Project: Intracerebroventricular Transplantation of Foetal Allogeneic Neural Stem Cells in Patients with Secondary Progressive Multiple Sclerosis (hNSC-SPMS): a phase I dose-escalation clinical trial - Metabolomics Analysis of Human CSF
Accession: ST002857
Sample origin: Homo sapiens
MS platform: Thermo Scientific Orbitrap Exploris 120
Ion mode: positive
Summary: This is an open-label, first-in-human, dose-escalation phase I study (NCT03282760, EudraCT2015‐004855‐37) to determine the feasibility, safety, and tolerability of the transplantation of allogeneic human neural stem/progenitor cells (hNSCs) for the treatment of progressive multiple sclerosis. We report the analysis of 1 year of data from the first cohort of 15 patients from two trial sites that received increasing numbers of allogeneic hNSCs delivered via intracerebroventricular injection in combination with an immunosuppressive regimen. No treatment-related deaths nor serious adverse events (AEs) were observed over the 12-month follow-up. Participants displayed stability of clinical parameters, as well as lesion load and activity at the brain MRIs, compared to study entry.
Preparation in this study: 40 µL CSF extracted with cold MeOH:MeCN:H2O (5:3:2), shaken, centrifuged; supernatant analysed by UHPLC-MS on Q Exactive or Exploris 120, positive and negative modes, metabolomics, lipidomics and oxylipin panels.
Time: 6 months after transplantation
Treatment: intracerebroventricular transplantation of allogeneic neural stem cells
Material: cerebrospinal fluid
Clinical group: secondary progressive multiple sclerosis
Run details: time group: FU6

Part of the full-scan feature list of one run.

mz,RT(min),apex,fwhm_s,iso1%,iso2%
389.251,2.00,1.0e5,1,-,-
295.151,2.00,9.5e4,2,-,-
179.107,2.00,9.3e4,2,-,-
171.102,2.00,7.7e4,6,-,-
99.081,2.00,7.6e4,2,-,-
288.253,2.00,6.7e4,1,-,-
87.081,2.00,6.0e4,2,-,-
241.143,2.00,5.1e4,6,-,-
200.165,2.00,4.8e4,1,-,-
385.183,2.00,4.0e4,1,-,-
349.162,2.00,4.0e4,5,-,-
353.230,2.00,3.6e4,3,-,-
266.173,2.01,6.1e5,1,-,-
151.123,2.01,3.9e5,1,-,-
369.264,2.01,1.5e5,2,-,-
103.956,2.01,1.4e5,14,-,-
229.216,2.01,1.2e5,1,-,-
207.018,2.01,6.6e4,12,-,-
305.136,2.01,4.6e4,5,-,-
152.016,2.01,4.4e4,1,-,-
610.185,2.01,4.1e4,8,-,-
283.154,2.01,3.8e4,3,-,-
408.565,2.01,3.7e4,2,-,-
110.522,2.01,6.0e5,16,-,-
361.080,2.01,4.7e5,1,-,-
186.131,2.01,3.6e5,9,-,-
118.528,2.01,2.2e5,15,-,-
230.106,2.01,8.5e4,1,-,-
250.619,2.01,8.1e4,1,-,-
229.144,2.01,5.4e4,2,-,-
116.524,2.01,5.4e4,4,-,-
422.311,2.02,2.1e5,2,19,-
130.533,2.02,2.0e5,12,-,-
596.223,2.02,5.7e4,6,-,-
124.087,2.02,5.6e4,4,-,-
495.254,2.02,4.8e4,1,-,-
590.267,2.02,4.5e4,5,-,-
335.183,2.02,4.2e4,4,-,-
171.149,2.02,2.1e5,17,-,-
407.566,2.02,7.4e4,7,-,-
221.115,2.02,7.2e4,4,-,-
297.168,2.02,5.9e4,4,-,-
363.178,2.02,5.6e4,7,-,-
491.050,2.02,4.7e4,2,-,-
384.325,2.02,1.1e5,6,-,-
365.193,2.02,7.3e4,11,-,-
277.141,2.02,5.7e4,5,-,-
385.333,2.02,5.5e4,6,-,-
379.173,2.02,4.5e4,7,-,-
155.070,2.02,4.0e4,2,-,-
145.076,2.03,4.2e5,1,-,-
595.223,2.03,1.4e5,6,-,-
137.107,2.03,8.5e4,2,-,-
245.211,2.03,6.8e4,5,-,-
311.147,2.03,6.1e4,2,-,-
261.110,2.03,4.0e4,3,-,-
379.209,2.03,3.6e4,2,-,-
790.623,2.03,3.6e4,5,-,-
161.081,2.03,2.7e5,1,-,-
800.161,2.03,2.0e5,9,53,-
213.142,2.03,1.9e5,10,-,-
199.130,2.03,1.6e5,1,-,-
130.522,2.03,1.5e5,13,-,-
185.154,2.03,5.6e4,2,-,-
704.579,2.03,4.8e4,12,-,-
362.853,2.03,3.8e4,6,-,-
747.610,2.03,3.6e4,9,-,-
230.248,2.04,2.6e5,1,-,-
593.158,2.04,1.7e5,23,-,-
263.125,2.04,1.4e5,2,-,-
812.673,2.04,1.3e5,11,-,-
434.306,2.04,7.4e4,11,-,-
355.132,2.04,6.1e4,1,-,-
258.170,2.04,6.0e4,1,-,-
155.993,2.04,5.6e4,6,-,-
430.840,2.04,5.3e4,11,-,-
214.253,2.04,4.2e4,1,-,-
119.523,2.04,3.9e4,3,-,-
372.100,2.04,2.6e5,21,-,-
256.300,2.04,1.0e5,1,-,-
217.081,2.04,7.7e4,1,-,-
321.167,2.04,7.4e4,4,-,-
339.142,2.04,5.3e4,1,-,-
355.278,2.04,4.6e4,8,-,-
87.004,2.04,4.5e4,5,-,-
309.167,2.04,4.3e4,9,-,-
227.201,2.05,2.0e5,2,-,-
231.093,2.05,1.0e5,1,-,-
267.193,2.05,1.0e5,1,-,-
503.108,2.05,8.2e4,11,-,-
275.258,2.05,5.1e4,2,-,-
338.342,2.05,4.3e4,11,-,-
213.110,2.05,6.4e5,2,11,-
415.052,2.05,5.1e5,2,17,18
357.049,2.05,2.2e5,2,25,25
389.112,2.05,2.1e5,12,-,-
359.316,2.05,1.3e5,18,-,-
398.842,2.05,1.1e5,7,-,-
265.141,2.05,1.0e5,1,-,-
215.164,2.05,8.3e4,1,-,-
338.267,2.05,7.7e4,2,-,-
237.146,2.05,6.3e4,2,-,-
243.159,2.05,6.0e4,2,-,-
197.154,2.05,5.6e4,8,-,-
271.190,2.05,5.2e4,1,-,-
611.169,2.05,4.2e4,13,-,-
377.193,2.05,4.0e4,2,-,-
391.109,2.05,3.9e4,9,-,-
343.296,2.06,3.5e5,1,-,-
236.162,2.06,1.5e5,1,-,-
214.180,2.06,1.4e5,2,-,-
761.589,2.06,1.1e5,11,-,-
311.183,2.06,1.1e5,1,-,-
393.330,2.06,8.3e4,4,-,-
447.293,2.06,8.2e4,1,-,-
408.065,2.06,6.9e4,8,-,-
746.191,2.06,6.3e4,5,-,-
384.826,2.06,6.2e4,7,-,-
807.262,2.06,5.8e4,7,-,-
341.262,2.06,4.2e4,6,-,-
209.154,2.06,5.5e5,1,-,-
90.008,2.06,1.3e5,2,-,-
703.575,2.06,1.1e5,12,-,-
594.158,2.06,8.9e4,23,62,-
429.089,2.06,8.5e4,18,-,-
234.114,2.06,8.3e4,1,-,-
433.170,2.06,8.0e4,1,-,-
293.172,2.06,7.1e4,3,-,-
359.029,2.06,6.5e4,7,-,-
351.214,2.06,4.4e4,10,-,-
151.112,2.06,4.3e4,5,-,-
375.212,2.07,5.1e5,2,15,-
785.653,2.07,1.3e5,13,-,-
397.333,2.07,1.2e5,5,-,-
287.222,2.07,9.4e4,1,-,-
343.286,2.07,9.3e4,6,-,-
426.194,2.07,6.8e4,1,-,-
390.111,2.07,5.4e4,13,-,-
225.185,2.07,3.6e4,3,-,-
302.305,2.07,3.4e5,1,15,-
213.600,2.07,2.9e5,2,20,-
811.670,2.07,2.5e5,12,-,-
373.098,2.07,2.1e5,19,-,-
398.341,2.07,1.9e5,7,19,-
443.199,2.07,1.8e5,2,-,-
511.187,2.07,1.2e5,1,-,-
318.300,2.07,1.2e5,1,-,-
277.216,2.07,1.0e5,2,-,-
385.167,2.07,8.3e4,1,-,-
411.189,2.07,8.1e4,1,-,-
125.096,2.07,7.3e4,2,-,-
228.269,2.07,7.0e4,1,-,-
522.136,2.07,6.1e4,14,-,-
647.162,2.07,5.6e4,2,-,-
251.161,2.07,5.4e4,2,-,-
799.669,2.07,5.1e4,14,-,-
408.566,2.07,5.0e4,4,-,-
183.988,2.07,4.3e4,3,-,-
387.274,2.07,3.9e5,2,21,-
277.128,2.07,2.5e5,1,-,-
258.279,2.07,2.3e5,1,-,-
235.130,2.07,1.1e5,2,-,-
185.117,2.07,9.7e4,1,-,-
230.106,2.07,9.0e4,1,-,-
281.051,2.07,8.7e4,2,-,-
349.199,2.07,5.6e4,7,-,-
356.069,2.07,5.5e4,10,-,-
298.082,2.07,5.4e4,18,-,-
496.340,2.07,3.9e4,1,-,-
206.513,2.08,4.5e5,1,24,-
361.036,2.08,3.4e5,2,-,-
299.062,2.08,3.2e5,3,-,-
407.042,2.08,1.6e5,1,-,-
340.053,2.08,1.6e5,2,-,-
322.078,2.08,1.3e5,2,-,-
256.300,2.08,1.1e5,1,-,-
341.051,2.08,1.1e5,2,-,-
523.115,2.08,9.4e4,6,35,-
316.285,2.08,7.3e4,1,-,-
300.061,2.08,6.9e4,2,-,-
412.018,2.08,5.9e4,1,-,-
195.138,2.08,5.5e4,12,-,-
301.059,2.08,5.2e4,2,-,-
538.145,2.08,5.9e5,6,-,-
200.074,2.08,1.1e5,1,-,-
357.067,2.08,4.3e4,7,-,-
283.190,2.08,3.7e4,14,-,-
743.194,2.09,6.7e5,9,46,23
521.118,2.09,3.3e5,6,-,-
161.081,2.09,1.7e5,2,-,-
407.346,2.09,1.6e5,6,66,-
544.100,2.09,1.4e5,6,-,-
407.066,2.09,1.1e5,8,-,-
199.169,2.09,1.0e5,1,-,-
181.159,2.09,6.7e4,1,-,-
725.164,2.09,5.6e4,9,68,-
460.961,2.09,4.7e4,2,-,-
291.157,2.09,4.4e4,2,-,-
813.126,2.09,4.3e4,6,-,-
802.159,2.09,4.3e4,8,-,-
